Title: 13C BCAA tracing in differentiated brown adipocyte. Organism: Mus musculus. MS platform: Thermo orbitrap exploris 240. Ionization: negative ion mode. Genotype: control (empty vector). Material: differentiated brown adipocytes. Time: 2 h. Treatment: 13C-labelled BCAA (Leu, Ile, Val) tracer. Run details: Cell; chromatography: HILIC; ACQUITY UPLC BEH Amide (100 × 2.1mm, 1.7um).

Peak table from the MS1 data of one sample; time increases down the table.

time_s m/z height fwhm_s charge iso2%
99 171.9964 7.2e4 8 - -
100 120.0588 1.0e6 3 - -
100 133.0507 1.0e6 3 - -
100 120.0543 4.5e5 6 - -
100 261.1376 3.2e5 14 - -
100 120.0608 3.0e5 5 - -
100 336.9891 1.7e5 28 - -
100 84.0091 1.5e5 16 - -
100 186.0774 1.2e5 51 - -
100 144.9577 9.5e4 15 - -
100 418.1202 7.7e4 13 - -
101 120.0598 5.1e5 5 - -
101 406.8834 4.4e5 17 - -
101 366.0150 4.1e5 10 - -
101 351.9992 3.6e5 11 1 60
101 202.0920 3.4e5 11 - -
101 202.0648 3.1e5 9 - -
101 614.8307 2.6e5 15 1 -
101 79.9573 2.6e5 64 - -
101 274.9489 2.3e5 23 - -
101 379.9135 2.3e5 16 - -
101 202.0947 2.2e5 8 - -
101 202.0981 1.4e5 11 - -
101 120.0630 1.4e5 10 - -
101 358.9065 1.2e5 22 - -
101 365.9966 9.3e4 10 - -
101 384.9344 8.5e4 7 - -
101 121.9996 8.3e4 28 - -
101 248.0801 8.2e4 16 - -
101 330.9808 7.7e4 17 - -
101 592.8368 7.1e4 12 - -
102 188.9576 1.2e6 9 - -
102 190.9546 1.1e6 5 - -
102 188.9617 3.1e5 9 - -
102 323.9866 2.6e5 10 1 -
102 182.9887 2.3e5 23 - -
102 287.9946 1.7e5 112 - -
102 298.1047 1.6e5 12 - -
102 612.8334 1.5e5 16 - -
102 325.0070 1.3e5 6 - -
102 296.9757 1.1e5 15 - -
102 202.0391 9.6e4 6 - -
102 503.8411 9.5e4 15 - -
102 201.0071 9.4e4 26 - -
102 285.9433 7.3e4 4 - -
102 149.0456 2.0e5 14 - -
102 112.0041 1.4e5 33 - -
102 180.9344 1.0e5 33 - -
102 327.0046 8.8e4 19 - -
102 202.0429 8.3e4 6 - -
102 221.0667 8.1e4 5 - -
102 181.0622 7.1e4 6 - -
103 370.9935 2.3e5 13 - -
103 323.0098 2.1e5 7 - -
103 163.0400 1.8e5 13 - -
103 255.0472 1.7e5 23 - -
103 113.9914 1.6e5 24 - -
103 121.9441 1.4e5 20 - -
103 225.0368 1.2e5 10 - -
103 379.9943 1.1e5 16 - -
103 157.0143 9.6e4 8 - -
103 356.0096 8.2e4 7 - -
103 486.0412 7.6e4 7 - -
103 167.9973 7.3e4 7 - -
103 383.0125 7.3e4 4 - -
104 273.9553 1.4e5 23 - -
104 109.0408 1.2e5 34 - -
104 358.0066 8.0e4 5 - -
104 249.9108 8.0e4 10 - -
104 202.0925 7.7e4 5 - -
105 193.0719 5.0e5 9 - -
105 286.9289 2.5e5 25 - -
105 352.9575 9.4e4 13 - -
105 169.0273 7.7e4 7 - -
106 137.9867 1.3e5 13 - -
106 198.0173 1.2e5 13 - -
106 316.0359 8.3e4 39 - -
106 354.9543 7.3e4 15 - -
107 101.0608 1.4e5 16 - -
107 211.0362 8.6e4 17 - -
107 254.0519 7.2e4 8 - -
108 113.0245 8.9e5 6 - -
108 122.9728 1.1e5 6 - -
109 91.0585 2.8e5 12 - -
110 306.1561 1.1e5 13 - -
111 278.1247 1.4e5 13 - -
112 149.0608 1.2e5 14 - -
113 111.0201 1.1e6 7 - -
113 165.0557 8.0e5 11 - -
113 217.0030 2.7e5 18 - -
113 309.1558 7.6e4 12 - -
114 149.0456 6.2e5 12 - -
114 203.0326 7.0e4 12 - -
116 304.0789 8.9e5 8 1 -
116 119.9471 4.2e5 25 - -
116 143.9915 3.2e5 13 - -
116 359.0776 3.0e5 8 - -
116 122.9780 2.3e5 6 - -
116 247.0589 1.4e5 12 - -
116 99.0086 1.1e5 3 - -
116 343.1030 1.0e5 10 - -
117 270.0832 2.8e5 8 - -
117 240.0362 2.6e5 18 - -
117 305.1720 7.2e4 19 - -
117 116.9725 2.7e5 12 - -
117 163.0399 1.7e5 3 - -
117 118.9696 1.0e5 12 - -
118 277.0598 1.1e6 5 1 28
118 243.0642 9.6e5 5 - -
118 332.0593 6.7e5 6 1 29
118 134.0472 6.1e5 6 - -
118 245.0612 2.8e5 5 - -
118 223.0201 2.1e5 47 - -
118 169.0273 1.7e5 6 - -
118 257.0799 1.6e5 6 - -
118 208.9346 9.7e4 2 - -
118 226.0125 8.3e4 5 - -
118 285.0749 7.9e4 8 - -
119 183.1027 7.1e5 4 - -
119 171.1027 6.5e5 18 1 -
119 292.9461 6.1e5 20 - -
119 177.0769 5.0e5 8 - -
119 233.9243 3.7e5 7 - -
119 256.9614 3.3e5 8 - -
119 309.1194 3.2e5 9 1 -
119 310.9023 2.8e5 11 - -
119 234.9215 2.4e5 11 - -
119 184.0383 1.2e5 5 - -
119 237.0982 1.2e5 9 - -
119 249.0982 1.2e5 8 - -
119 199.1340 1.1e5 19 - -
119 195.0140 1.1e5 6 - -
119 262.0934 1.1e5 8 - -
119 205.0871 1.1e5 15 - -
119 316.9823 9.8e4 4 - -
119 305.0234 9.6e4 10 - -
119 251.1138 9.5e4 8 - -
119 234.9760 9.4e4 21 - -
119 181.0871 8.8e4 20 - -
119 257.0155 8.6e4 16 - -
120 232.9791 1.1e6 16 - -
120 196.9944 8.5e5 15 - -
120 173.9575 7.8e5 16 - -
120 154.9906 7.3e5 17 1 37
120 175.0183 4.6e5 25 - -
120 270.9949 4.3e5 5 - -
120 202.0722 4.3e5 6 - -
120 228.9842 3.5e5 16 - -
120 187.1340 2.6e5 12 - -
120 201.1133 2.0e5 10 - -
120 159.0662 1.9e5 12 - -
120 250.9686 1.7e5 18 - -
120 211.9732 1.7e5 9 - -
120 434.0263 1.5e5 4 - -
120 268.9792 1.4e5 9 - -
120 187.0977 1.3e5 20 - -
120 323.0863 1.2e5 6 - -
120 155.9470 1.1e5 16 - -
120 203.0563 1.1e5 12 - -
120 275.0861 1.0e5 20 - -
120 293.9456 9.8e4 9 - -
120 197.9939 8.9e4 15 - -
120 296.9742 8.8e4 3 - -
120 213.1498 7.9e4 15 - -
120 207.1028 7.7e4 7 - -
120 208.0365 7.4e4 17 - -
120 325.1143 7.1e4 8 - -
121 116.9286 1.1e6 31 - -
121 314.9281 1.0e6 17 - -
121 242.1763 9.5e5 8 1 -
121 237.0617 9.1e5 19 1 -
121 296.0825 7.1e5 8 1 -
121 221.0667 6.6e5 11 - -
121 165.0669 5.7e5 14 1 -
121 85.0295 5.6e5 22 - -
121 148.0405 5.3e5 14 - -
121 202.0725 4.8e5 20 - -
121 281.1244 4.2e5 12 - -
121 151.0573 4.2e5 16 - -
121 355.0878 3.7e5 14 - -
121 193.0175 3.6e5 13 - -
121 163.0183 3.1e5 8 - -
121 374.8943 3.1e5 17 1 -
121 319.0106 3.0e5 15 - -
121 163.0400 2.9e5 7 - -
121 336.9644 2.8e5 16 - -
121 191.0019 2.5e5 15 - -
121 474.1301 2.3e5 6 - -
121 80.9168 2.1e5 9 - -
121 197.0569 2.0e5 22 - -
121 203.0859 2.0e5 24 - -
121 213.0883 1.6e5 7 - -
121 239.0231 1.5e5 10 - -
121 374.9487 1.5e5 15 - -
121 392.9048 1.5e5 17 - -
121 218.9967 9.7e4 15 - -
121 195.0411 9.4e4 19 - -
121 223.0824 8.8e4 16 - -
121 220.0463 7.3e4 18 - -
122 211.0280 1.1e6 12 - -
122 164.0353 7.8e5 12 1 -
122 340.1068 6.1e5 4 - -
122 276.0297 5.2e5 65 - -
122 174.9548 5.2e5 17 - -
122 129.0139 3.5e5 17 - -
122 151.0568 3.3e5 6 - -
122 281.2488 2.6e5 15 - -
122 202.0698 2.3e5 8 - -
122 184.0286 2.2e5 15 - -
122 153.9816 2.1e5 6 - -
122 287.0446 2.0e5 4 - -
122 78.9189 1.9e5 8 - -
122 265.0752 1.8e5 17 - -
122 255.9607 1.6e5 15 - -
122 199.9782 1.5e5 13 - -
122 151.0554 1.5e5 19 - -
122 292.8916 1.5e5 8 - -
122 147.0299 1.5e5 17 - -
122 144.0303 1.2e5 22 - -
122 147.0123 1.2e5 17 - -
122 185.1184 1.2e5 15 - -
122 277.0136 1.1e5 25 - -
122 267.0545 1.1e5 9 - -
122 169.0619 1.1e5 18 - -
122 342.0872 1.0e5 6 - -
122 277.0737 1.0e5 19 - -
122 299.0444 1.0e5 7 - -
122 121.9918 9.5e4 15 - -
122 194.9399 8.5e4 11 - -
122 207.0817 8.4e4 7 - -
122 125.0357 8.3e4 17 - -
122 309.1712 8.1e4 7 - -
122 339.0876 7.7e4 8 - -
122 297.2438 7.3e4 15 - -
122 222.9532 7.2e4 40 - -
123 293.1761 6.6e5 16 1 -
123 215.0232 5.1e5 9 - -
123 151.0653 4.0e5 18 - -
123 202.0868 3.0e5 26 - -
123 311.1688 2.6e5 8 - -
123 325.1846 2.4e5 13 - -
123 414.8869 2.3e5 14 - -
123 151.0403 2.2e5 16 - -
123 117.0365 2.1e5 12 - -
123 249.1134 2.1e5 5 - -
123 151.0664 2.0e5 17 - -
123 193.0256 1.9e5 19 - -
123 178.0510 1.9e5 15 - -
123 166.0622 1.9e5 29 - -
123 297.1531 1.4e5 9 - -
123 292.1921 1.4e5 13 - -
123 149.0246 1.3e5 15 - -
123 339.1996 1.2e5 10 - -
123 174.9622 1.0e5 16 - -
123 408.8790 9.7e4 16 - -
123 194.0535 8.0e4 9 - -
123 202.0935 7.8e4 19 - -
123 265.0931 7.7e4 7 - -
123 226.0293 7.5e4 21 - -
123 219.0506 7.4e4 8 - -
123 133.9997 7.1e4 8 - -
123 161.0026 4.6e5 15 - -
123 259.9995 2.5e5 12 - -
123 207.0511 2.2e5 19 - -
123 152.0064 1.8e5 10 - -
123 237.0073 1.6e5 15 - -
123 235.1817 1.4e5 17 - -
123 223.0461 1.4e5 15 - -
123 295.1400 1.2e5 19 - -
123 233.9788 1.1e5 17 - -
123 152.9863 1.0e5 9 - -
123 157.0506 1.0e5 16 - -
123 169.0870 9.4e4 20 - -
123 95.9761 7.3e4 32 - -
123 556.8572 7.2e4 12 - -
124 148.0616 1.1e6 14 1 11
124 127.0168 9.4e5 17 - -
124 168.0666 5.6e5 14 - -
124 509.2888 3.9e5 15 1 -
124 285.0106 3.8e5 12 - -
124 137.0456 2.7e5 18 - -
124 247.9995 2.3e5 9 - -
124 375.3114 2.2e5 15 - -
124 202.0902 2.2e5 9 - -
124 292.9769 2.1e5 13 - -
124 208.0827 2.0e5 16 - -
124 270.9351 2.0e5 15 - -
124 230.0244 1.6e5 47 - -
124 202.0644 1.3e5 9 - -
124 150.0232 1.2e5 15 - -
124 136.1075 1.2e5 13 - -
124 265.1083 1.2e5 11 - -
124 216.1066 1.1e5 10 - -
124 162.0772 1.0e5 14 - -
124 330.9564 1.0e5 15 - -
124 126.0197 7.6e4 24 - -
124 233.0668 7.4e4 10 - -
124 212.0314 7.1e4 9 - -
125 256.2365 4.7e5 18 - -
125 175.0248 4.0e5 17 - -
125 288.9512 2.3e5 14 - -
125 137.9406 2.0e5 80 - -
125 330.9021 1.9e5 17 - -
125 175.0432 1.7e5 11 - -
125 311.0443 1.6e5 11 - -
125 146.0248 1.6e5 18 - -
125 233.0099 1.6e5 12 - -
125 191.0803 1.4e5 8 - -
125 158.9773 1.4e5 12 - -
125 114.9364 1.2e5 11 - -
125 209.0837 9.7e4 10 - -
125 345.0910 9.0e4 24 - -
125 154.0371 8.8e4 74 - -
125 105.0194 8.2e4 22 - -
125 197.0223 8.0e4 12 - -
125 253.2174 8.0e4 18 - -
125 212.0277 7.9e4 9 - -
125 74.0248 7.8e4 12 - -
125 116.0718 7.7e4 11 - -
125 287.1404 7.3e4 13 - -
125 224.0678 7.2e4 22 - -
126 183.0874 7.7e5 9 - -
126 226.0433 2.6e5 10 1 -
126 98.0247 1.8e5 22 - -
126 159.1027 1.8e5 19 - -
126 114.0278 1.8e5 21 - -
126 178.0438 1.5e5 16 - -
126 474.8540 1.5e5 15 - -
126 121.0885 1.3e5 15 - -
126 133.9959 1.2e5 10 - -
126 206.0207 1.1e5 43 - -
126 430.8610 1.0e5 13 - -
126 150.0490 9.7e4 23 - -
126 130.0146 9.5e4 20 - -
126 269.2488 8.7e4 15 - -
126 207.0332 7.3e4 6 - -
127 72.9931 5.9e5 16 - -
127 99.0088 5.5e5 9 - -
127 103.0037 1.7e5 14 - -
127 112.9993 1.3e5 21 - -
127 336.9100 1.2e5 14 - -
127 167.0350 1.2e5 23 - -
127 366.1208 1.2e5 15 - -
127 161.0357 1.1e5 19 - -
127 160.9745 9.6e4 16 - -
127 117.0558 9.3e4 20 - -
127 100.0121 9.3e4 8 - -
127 370.9537 9.2e4 10 - -
127 111.0088 8.7e4 19 - -
127 256.9577 8.0e4 17 - -
127 275.0571 7.7e4 7 - -
127 265.1481 7.4e4 20 - -
128 347.2799 3.6e5 15 1 -
128 162.0197 1.7e5 16 - -
128 103.0401 1.4e5 19 - -
128 294.1197 1.3e5 15 - -
128 126.0309 9.2e4 16 - -
128 483.2731 8.5e4 23 - -
128 222.0983 8.1e4 13 - -
128 145.0143 7.6e4 27 - -
129 396.9307 3.7e5 15 - -
129 267.0908 2.5e5 15 - -
129 161.0455 2.1e5 18 - -
129 307.0469 1.7e5 9 - -
129 112.0153 1.6e5 19 - -
129 412.9046 1.6e5 14 - -
129 315.9272 1.5e5 16 - -
129 88.0404 1.4e5 13 - -
129 231.0874 1.4e5 8 - -
129 170.0459 1.2e5 9 - -
129 107.0503 1.1e5 29 - -
129 276.9431 1.0e5 15 - -
129 234.0079 1.0e5 5 - -
129 84.0091 9.0e4 20 - -
129 136.9913 8.8e4 47 - -
129 496.8902 7.4e4 9 - -
129 249.0518 7.2e4 18 - -
129 116.9346 7.2e4 9 - -
129 365.1173 5.8e5 17 - -
129 153.0655 5.6e5 19 - -
129 99.0088 5.0e5 5 - -
129 234.0984 1.8e5 17 - -
129 241.2175 1.5e5 19 - -
129 196.0252 1.2e5 34 - -
129 474.9652 1.2e5 15 - -
129 227.1654 1.1e5 21 - -
129 301.0000 9.7e4 15 - -
129 200.0022 8.6e4 8 - -
129 168.9894 8.4e4 34 - -
129 474.9083 7.7e4 12 - -
129 296.9741 7.3e4 9 - -
129 197.0125 7.2e4 8 - -
129 277.0331 7.2e4 18 - -
130 117.0194 5.3e5 27 - -
130 151.0645 3.9e5 18 1 16
130 253.0207 2.4e5 14 - -
130 199.1706 2.3e5 19 - -
130 373.2957 1.3e5 11 - -
130 316.9251 1.2e5 14 - -
130 352.9377 1.1e5 7 - -
